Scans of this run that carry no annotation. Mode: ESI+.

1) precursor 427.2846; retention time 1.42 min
ProductMz:
427.2805; 410.3708; 409.2812; 391.2706; 391.2441; 344.9768; 339.2023; 335.2045; 322.1991; 321.1924; 321.1803; 306.1564; 293.1568; 292.1436; 291.1372; 287.2189; 287.2034; 278.1222; 269.1800; 265.1186; 215.1425; 201.1289; 189.1233; 163.1119; 149.0930; 149.0134; 135.0875; 59.0633
Int.:
100; 8; 31; 61; 8; 7; 30; 12; 9; 48; 78; 7; 44; 5; 8; 5; 13; 6; 9; 5; 21; 7; 5; 8; 14; 5; 8; 16

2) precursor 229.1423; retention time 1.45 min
ProductMz:
211.1452; 187.1496; 127.0474; 113.9478; 102.0962; 95.9687; 85.0442; 60.0509; 55.0593
Int.:
42; 100; 66; 31; 30; 29; 13; 17; 43

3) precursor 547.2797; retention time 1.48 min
ProductMz:
547.2805; 530.3768; 529.3799; 529.3511; 529.3127; 487.1885; 404.2382; 403.2407; 403.2195; 383.1414; 336.2603; 335.2536; 292.2344; 291.2411; 291.2285; 248.2056; 247.2079; 222.1469; 185.0776; 184.0737; 177.1120; 165.0921; 134.0886; 133.0881; 124.9991; 121.0659; 89.0599; 59.0625
Int.:
100; 47; 1; 6; 1; 2; 8; 3; 2; 2; 2; 2; 5; 1; 2; 3; 2; 1; 5; 22; 3; 4; 2; 2; 1; 1; 3; 12

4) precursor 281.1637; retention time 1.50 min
ProductMz:
281.1640; 263.2358; 245.2255; 239.1471; 207.0918; 206.0911; 205.0815; 197.0922; 151.0276; 150.0260; 149.0231; 121.0287
Int.:
25; 5; 2; 3; 17; 7; 2; 3; 100; 62; 48; 6

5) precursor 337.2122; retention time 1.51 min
ProductMz:
337.2153; 295.1989; 279.1447; 279.0918; 277.2219; 215.1468; 187.1128; 172.1155; 163.1124; 159.0835; 159.0760; 149.0978; 135.0789; 121.0661; 116.0524; 107.0488; 59.0626
Int.:
100; 2; 5; 7; 3; 6; 2; 3; 3; 2; 2; 4; 7; 2; 3; 3; 80

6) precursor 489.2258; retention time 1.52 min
ProductMz:
489.2329; 472.2838; 454.3342; 429.2928; 429.2401; 383.1261; 376.2519; 369.1793; 369.1577; 119.0502; 105.0721
Int.:
100; 3; 4; 5; 10; 4; 5; 13; 4; 6; 18

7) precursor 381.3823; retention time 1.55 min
ProductMz:
381.3837; 364.3013; 363.3079; 363.2837; 363.2259; 349.2644; 345.2652; 323.2932; 323.2589; 311.1803; 307.2403; 293.1661; 287.2320; 251.0909; 215.0814; 196.1250; 163.1130; 140.1435; 103.1323; 103.0842; 102.1291; 84.0830; 60.0839; 59.0627; 58.0668
Int.:
100; 1; 1; 2; 1; 2; 1; 1; 3; 1; 1; 1; 1; 1; 1; 1; 1; 12; 4; 1; 7; 1; 1; 1; 4

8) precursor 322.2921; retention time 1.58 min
ProductMz:
305.2706; 305.2459; 305.2076; 305.1468; 304.2607; 287.1658; 287.1516; 280.1506; 262.9856; 262.2826; 239.1526; 229.2095; 210.1536; 209.1504; 201.1292; 199.2041; 151.0957; 140.0786; 139.0744; 128.0759; 127.0718; 122.0963; 104.9946; 89.0618; 85.1019; 57.0719
Int.:
61; 3; 4; 4; 5; 7; 5; 3; 6; 7; 9; 3; 100; 94; 4; 7; 9; 5; 7; 6; 7; 5; 2; 6; 3; 5

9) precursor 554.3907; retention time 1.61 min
ProductMz:
554.3934; 496.3395; 478.3304; 184.0737
Int.:
19; 100; 6; 10

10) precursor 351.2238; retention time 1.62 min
ProductMz:
334.2794; 333.2854; 249.1324; 229.1517; 217.1546; 203.1393; 201.1214; 179.1498; 173.1035; 172.0994; 167.1418; 163.1442; 163.1112; 149.0940; 149.0541; 147.1165; 142.0804; 140.1414; 137.0954; 135.0845; 133.1081; 127.0867; 123.1146; 123.0890; 121.0309; 107.0522; 85.0438; 84.0839
Int.:
81; 69; 40; 76; 42; 54; 54; 17; 58; 25; 8; 24; 73; 23; 31; 34; 30; 7; 22; 100; 29; 21; 32; 28; 69; 29; 23; 40

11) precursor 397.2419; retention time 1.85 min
ProductMz:
397.2384; 380.3347; 379.3229; 379.2803; 351.2059; 324.2955; 295.1671; 233.1538; 219.1382; 215.1386; 201.1339; 195.1002; 191.1033; 173.0994; 163.1141; 163.0907; 163.0742; 161.1023; 159.0941; 149.0841; 149.0598; 147.0785; 145.0620; 135.0778; 131.0849; 121.1003; 121.0283; 59.0631
Int.:
100; 9; 2; 8; 6; 6; 15; 20; 61; 5; 5; 4; 19; 3; 2; 2; 5; 3; 4; 9; 49; 3; 9; 4; 2; 4; 20; 7

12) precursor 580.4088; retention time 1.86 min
ProductMz:
580.4086; 537.2573; 522.3524; 504.3397; 439.2887; 302.3046; 302.1439; 301.1392; 284.2979; 184.0727; 104.1053
Int.:
23; 3; 100; 5; 2; 7; 21; 20; 4; 10; 2

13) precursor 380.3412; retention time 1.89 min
ProductMz:
380.3379; 363.3113; 363.1786; 345.2817; 345.1896; 338.2071; 324.1897; 320.1980; 319.1908; 257.2549; 251.0958; 251.0454; 195.1214; 153.0723; 149.0199; 133.0862; 102.1284; 89.0610; 71.0870
Int.:
41; 100; 3; 2; 2; 2; 2; 63; 10; 3; 4; 39; 15; 2; 5; 4; 75; 4; 3

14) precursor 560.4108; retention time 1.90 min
ProductMz:
560.4122; 558.5247; 543.3893; 502.3309; 502.3147; 502.2862; 501.2350; 478.1876; 459.2338; 441.2502; 419.3063; 418.2963; 417.3011; 282.3232; 282.3123; 282.2756; 104.1063
Int.:
100; 6; 5; 4; 5; 7; 67; 3; 3; 3; 74; 9; 8; 4; 6; 5; 14

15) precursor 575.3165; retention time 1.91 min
ProductMz:
575.3110; 573.4610; 558.2994; 517.2416; 515.2801; 514.2270; 493.3512; 319.1900; 301.1440; 297.2353; 297.1988; 296.1859; 280.1630; 279.1583; 206.0900; 205.0844; 150.0275; 149.0237; 59.0620
Int.:
100; 1; 1; 1; 1; 1; 2; 1; 1; 5; 1; 2; 20; 20; 6; 8; 5; 15; 6

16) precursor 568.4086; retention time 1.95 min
ProductMz:
568.4089; 510.3549; 492.3435; 184.0728
Int.:
16; 100; 7; 11

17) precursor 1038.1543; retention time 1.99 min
ProductMz:
1038.1439; 1019.7023; 1002.5555; 784.5035; 533.3405; 532.3407; 531.3303; 511.3599; 511.3413; 510.3775; 510.3425; 184.0841; 184.0729; 104.1047
Int.:
100; 18; 8; 7; 2; 42; 6; 8; 4; 25; 20; 2; 4; 2

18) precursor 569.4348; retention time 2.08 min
ProductMz:
511.3590; 510.3557; 493.3478; 185.0770; 184.0728
Int.:
100; 15; 6; 2; 8

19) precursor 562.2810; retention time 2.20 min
ProductMz:
503.2584; 502.2615; 501.1677; 459.2245; 441.2078; 284.3315; 284.2942; 161.9620
Int.:
6; 100; 5; 5; 82; 3; 11; 3

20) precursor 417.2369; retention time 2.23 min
ProductMz:
417.2405; 400.3613; 400.3488; 400.3113; 400.2641; 399.3273; 382.3005; 381.3097; 376.2083; 357.2578; 357.2234; 353.3151; 340.2421; 335.1335; 335.1206; 298.2801; 298.2710; 297.2857; 297.2007; 296.2146; 296.1931; 295.1965; 149.0584; 109.1068; 59.0627
Int.:
100; 1; 1; 1; 1; 7; 1; 1; 2; 1; 2; 1; 1; 1; 2; 1; 1; 1; 6; 1; 3; 3; 1; 1; 2

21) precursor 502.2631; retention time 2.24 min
ProductMz:
502.2670; 485.3443; 485.3006; 484.3532; 467.3338; 459.2458; 459.2290; 443.2561; 441.2107; 417.2003; 405.3574; 401.2163; 361.2681; 359.2040; 341.1845; 339.2882; 305.2131; 161.9659; 133.1063; 88.1129
Int.:
100; 7; 1; 1; 1; 1; 1; 1; 29; 1; 1; 2; 1; 1; 1; 1; 1; 2; 1; 1

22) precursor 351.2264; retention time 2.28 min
ProductMz:
351.2306; 334.3026; 333.3079; 333.2857; 333.2744; 332.9537; 310.1742; 308.1498; 295.2047; 268.1390; 239.1980; 239.1039; 163.1146; 151.0968; 149.0614; 149.0229; 135.0772; 127.0714; 90.0687
Int.:
100; 12; 4; 2; 7; 3; 6; 2; 2; 3; 37; 2; 1; 7; 7; 2; 3; 48; 2

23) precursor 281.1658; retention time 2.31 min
ProductMz:
281.1661; 263.2374; 239.1459; 207.0883; 206.0868; 205.0834; 151.0283; 150.0255; 149.0229; 123.0323; 122.0320; 121.0294
Int.:
27; 2; 4; 16; 6; 4; 100; 82; 55; 4; 5; 4

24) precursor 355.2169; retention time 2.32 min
ProductMz:
355.2188; 338.3493; 337.2828; 313.2058; 296.1972; 295.1937; 282.2709; 149.0233
Int.:
21; 2; 4; 6; 3; 100; 3; 2

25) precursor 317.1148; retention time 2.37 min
ProductMz:
317.1155; 300.2951; 300.2423; 299.3160; 299.1984; 282.2439; 281.3021; 259.2920; 257.9641; 257.1894; 256.9655; 233.1510; 146.0817; 135.0797; 98.9786; 59.0616
Int.:
100; 3; 1; 1; 1; 1; 1; 1; 1; 1; 13; 1; 1; 1; 1; 1

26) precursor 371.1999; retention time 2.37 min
ProductMz:
371.1993; 356.2086; 355.2223; 354.3214; 354.2666; 354.2267; 354.2174; 353.3613; 353.3099; 336.2921; 311.1644; 298.3133; 298.2093; 284.3038; 284.2935; 284.2794; 283.2953; 283.2735; 275.2757; 270.1745; 259.1877; 242.1501; 147.0631; 129.0573; 118.0869; 101.0564; 88.1101; 59.0617
Int.:
100; 3; 4; 8; 6; 7; 4; 47; 20; 6; 4; 4; 8; 13; 3; 15; 4; 7; 4; 5; 10; 23; 4; 13; 6; 4; 21; 81

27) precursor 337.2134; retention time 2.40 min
ProductMz:
337.2156; 310.3159; 306.2721; 280.2984; 279.0948; 59.0630
Int.:
70; 2; 3; 4; 2; 100

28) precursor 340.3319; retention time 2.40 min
ProductMz:
323.2979; 323.2758; 322.3631; 322.3503; 322.3168; 322.2020; 312.3242; 305.2507; 298.3069; 284.2116; 282.2781; 255.1504; 238.1640; 102.0891; 95.0853; 59.0626
Int.:
13; 5; 3; 7; 3; 6; 7; 3; 2; 4; 100; 3; 3; 2; 7; 97

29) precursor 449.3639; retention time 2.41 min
ProductMz:
449.3575; 432.3050; 432.2785; 431.3590; 391.3703; 391.3347; 389.2372; 389.0297; 301.1464; 140.1385; 88.1160; 59.0629
Int.:
100; 4; 4; 10; 5; 4; 5; 4; 2; 2; 2; 32

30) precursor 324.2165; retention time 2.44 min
ProductMz:
324.2199; 307.1898; 306.2924; 306.2686; 306.2303; 306.2159; 289.1822; 289.1604; 282.9913; 279.1682; 279.1530; 279.1013; 266.1160; 265.2567; 239.1378; 223.1049; 205.0870; 173.1348; 156.0450; 155.1067; 149.0218; 147.1175; 131.0681; 124.1183; 102.0936; 84.0845; 81.0712
Int.:
100; 6; 7; 4; 4; 2; 3; 8; 3; 17; 19; 1; 2; 1; 2; 2; 23; 1; 1; 5; 38; 1; 3; 1; 1; 2; 1

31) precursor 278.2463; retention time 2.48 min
ProductMz:
278.2453; 261.2436; 260.1927; 243.1313; 243.1183; 205.0883; 205.0762; 158.0115; 151.0769; 149.0225; 148.0845; 121.0350; 107.0677; 98.9726; 97.0618; 95.0868
Int.:
100; 3; 6; 2; 4; 10; 3; 17; 1; 55; 2; 4; 2; 7; 2; 1

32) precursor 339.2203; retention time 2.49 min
ProductMz:
322.2981; 321.2805; 321.2079; 312.3311; 308.2966; 297.2850; 297.2740; 294.3214; 283.1682; 279.2734; 256.9696; 256.1255; 227.1295; 227.0880; 219.0196; 177.1647; 161.1049; 158.9979; 149.0630; 137.1354; 125.1415; 123.1216; 109.1000; 107.0852; 98.9765; 84.0825; 59.0614
Int.:
2; 28; 100; 16; 5; 6; 11; 4; 5; 3; 8; 3; 8; 2; 4; 7; 4; 3; 3; 6; 2; 3; 2; 2; 2; 4; 6

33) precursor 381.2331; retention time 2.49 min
ProductMz:
381.2343; 339.2253; 322.2138; 321.2093; 320.2029; 102.1287
Int.:
20; 3; 3; 100; 2; 4

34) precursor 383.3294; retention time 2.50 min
ProductMz:
383.3298; 365.3503; 365.3179; 365.2572; 347.3036; 323.2328; 323.2127; 322.2159; 305.2276; 301.1407; 297.2922; 261.1816; 255.1551; 247.2298; 213.1608; 205.1607; 189.1272; 175.1151; 163.1117; 157.1021; 149.1355; 149.0958; 149.0572; 135.0795; 123.1161; 121.0249; 69.0727; 59.0629
Int.:
100; 3; 2; 1; 1; 1; 6; 1; 1; 27; 2; 6; 1; 1; 1; 1; 1; 1; 1; 1; 1; 1; 3; 3; 1; 1; 1; 1

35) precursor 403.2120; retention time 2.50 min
ProductMz:
403.2167; 386.3414; 386.3164; 385.3235; 368.3240; 362.2412; 362.2181; 343.2263; 343.2015; 343.1905; 321.2124; 148.0853; 87.0435; 59.0628
Int.:
100; 1; 1; 7; 1; 7; 2; 1; 11; 5; 50; 1; 2; 4

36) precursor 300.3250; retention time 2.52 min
ProductMz:
300.3229; 283.2644; 283.1848; 283.1618; 282.3177; 282.2797; 265.2562; 265.2332; 265.1852; 265.1711; 264.2612; 263.7389; 247.2439; 239.9971; 237.1487; 214.1234; 213.1863; 200.0912; 199.1747; 186.9943; 149.1322; 139.1127; 133.0889; 121.1027; 97.0987; 83.0920; 81.0721; 57.0775
Int.:
100; 13; 6; 1; 27; 15; 2; 3; 2; 3; 1; 1; 3; 4; 1; 2; 1; 1; 2; 2; 1; 1; 1; 1; 2; 1; 2; 1

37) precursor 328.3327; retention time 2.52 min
ProductMz:
328.3326; 311.2967; 311.2495; 311.1700; 310.3472; 310.3116; 293.3064; 293.2544; 270.2797; 181.1649; 135.1161; 98.9813; 59.0623
Int.:
100; 22; 2; 2; 5; 12; 3; 2; 16; 2; 2; 2; 88

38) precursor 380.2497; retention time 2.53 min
ProductMz:
363.3099; 363.2631; 363.2206; 362.3262; 339.1756; 321.2106; 279.1712; 279.1008; 264.2657; 251.0835; 251.0485; 233.0874; 205.0870; 202.1328; 170.9968; 149.0215; 102.1286; 60.0824
Int.:
12; 3; 3; 3; 8; 85; 3; 2; 3; 4; 14; 4; 5; 3; 5; 13; 100; 2

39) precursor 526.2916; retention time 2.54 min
ProductMz:
526.2899; 509.3911; 508.3781; 508.3635; 508.3032; 483.2591; 465.2336; 425.2769; 341.3003; 271.2814; 270.2789; 258.1155; 186.0806; 185.9964; 185.0722; 184.0707; 167.9800; 104.1131
Int.:
100; 4; 5; 10; 2; 3; 46; 1; 8; 12; 9; 1; 1; 1; 5; 14; 5; 1

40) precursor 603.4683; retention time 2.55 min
ProductMz:
603.4627; 543.3024; 505.3146; 325.1328; 324.2249; 321.2278; 321.2069; 270.3051; 59.0644
Int.:
79; 7; 7; 4; 4; 8; 100; 4; 3

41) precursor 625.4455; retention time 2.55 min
ProductMz:
589.5556; 565.1404; 485.2054; 356.3757; 347.2946; 301.1379; 271.2748; 59.0622
Int.:
23; 11; 100; 81; 67; 37; 16; 25

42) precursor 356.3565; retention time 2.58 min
ProductMz:
356.3565; 339.3392; 339.3174; 339.2851; 339.2331; 338.3786; 338.3486; 338.2999; 321.2835; 298.3116; 297.2780; 296.3420; 296.2989; 270.2769; 234.1652; 227.1324; 184.1694; 133.0653; 96.0827; 88.1185; 86.0738; 83.0868; 59.0644; 57.0723
Int.:
100; 3; 18; 2; 2; 81; 20; 8; 3; 5; 22; 4; 2; 14; 2; 4; 3; 3; 2; 2; 2; 3; 14; 2

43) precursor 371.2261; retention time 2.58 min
ProductMz:
371.2228; 354.3430; 353.3674; 326.3059; 297.3385; 270.2776; 205.1965; 129.0538; 118.0803; 111.0488; 102.1278; 101.1102; 88.1136; 83.0502; 60.0803; 59.0635
Int.:
100; 2; 5; 1; 2; 35; 1; 6; 1; 2; 32; 3; 2; 1; 1; 11

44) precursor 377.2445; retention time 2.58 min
ProductMz:
377.2461; 336.1898; 317.1014; 317.0216; 294.1539; 261.0483; 256.9634; 255.1255; 230.2422; 217.0527; 172.1179; 135.0766; 99.0818; 98.9791; 88.1126
Int.:
100; 17; 1; 4; 2; 8; 48; 2; 2; 6; 3; 2; 1; 1; 1

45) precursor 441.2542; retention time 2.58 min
ProductMz:
424.3766; 423.2856; 388.3449; 383.3503; 383.3090; 383.2978; 382.3174; 381.2570; 381.2301; 381.1937; 321.2114; 59.0626
Int.:
2; 4; 2; 3; 6; 7; 5; 3; 25; 2; 100; 7

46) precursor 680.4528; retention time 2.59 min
ProductMz:
680.4431; 678.2648; 671.9205; 663.4525; 662.4518; 662.4150; 618.2349; 607.4290; 607.3943; 607.3734; 551.3519; 551.3249; 526.3330; 495.4342; 495.3973; 495.2649; 184.0728
Int.:
100; 1; 1; 44; 2; 2; 1; 2; 8; 3; 2; 11; 1; 2; 10; 5; 9

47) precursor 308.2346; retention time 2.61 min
ProductMz:
308.2333; 291.2547; 291.1868; 280.2485; 273.1593; 273.1231; 257.1656; 255.2148; 252.2034; 185.1574; 163.0420; 162.1250; 146.9214; 123.0833; 122.1073; 97.1011; 67.0617
Int.:
100; 21; 5; 4; 3; 1; 1; 3; 1; 5; 5; 3; 3; 3; 7; 5; 2

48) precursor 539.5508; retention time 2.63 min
ProductMz:
539.5532; 503.4618; 270.2793; 184.0750
Int.:
28; 21; 100; 2

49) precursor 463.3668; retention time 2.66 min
ProductMz:
463.3667; 446.3308; 446.3114; 446.1241; 445.3719; 445.3101; 430.0817; 427.3617; 418.0517; 409.3484; 405.2295; 405.1818; 403.2228; 390.3580; 381.3475; 381.3061; 342.0250; 295.2502; 294.2340; 280.9200; 169.1759; 164.0140; 111.0883; 88.1126; 73.0529; 59.0632
Int.:
100; 3; 2; 4; 3; 1; 1; 2; 1; 1; 1; 1; 9; 1; 1; 1; 2; 1; 4; 1; 1; 1; 1; 6; 1; 1

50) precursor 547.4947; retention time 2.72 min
ProductMz:
547.4967; 530.3810; 530.3542; 509.3322; 489.1902; 488.2726; 487.3346; 487.2816; 487.2411; 487.1483; 460.3934; 425.3255; 292.2007; 269.2999; 269.2030; 268.3058; 268.2915; 88.1117
Int.:
100; 3; 1; 1; 3; 2; 1; 1; 1; 7; 38; 1; 6; 10; 2; 7; 3; 5

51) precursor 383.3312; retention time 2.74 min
ProductMz:
383.3269; 366.3650; 365.3134; 323.2217; 301.1418; 297.2954; 296.2939; 255.2077; 163.1129; 159.1098; 140.1431; 135.0853; 88.1134; 81.0711; 59.0640; 58.0689
Int.:
100; 2; 1; 1; 36; 4; 2; 1; 1; 2; 2; 1; 11; 1; 1; 1

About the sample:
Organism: Mus musculus
Time: 24 weeks of age
Strain: C57BL/6
Treatment: high-fat diet, diet reversed to control
Material: sciatic nerve
Project: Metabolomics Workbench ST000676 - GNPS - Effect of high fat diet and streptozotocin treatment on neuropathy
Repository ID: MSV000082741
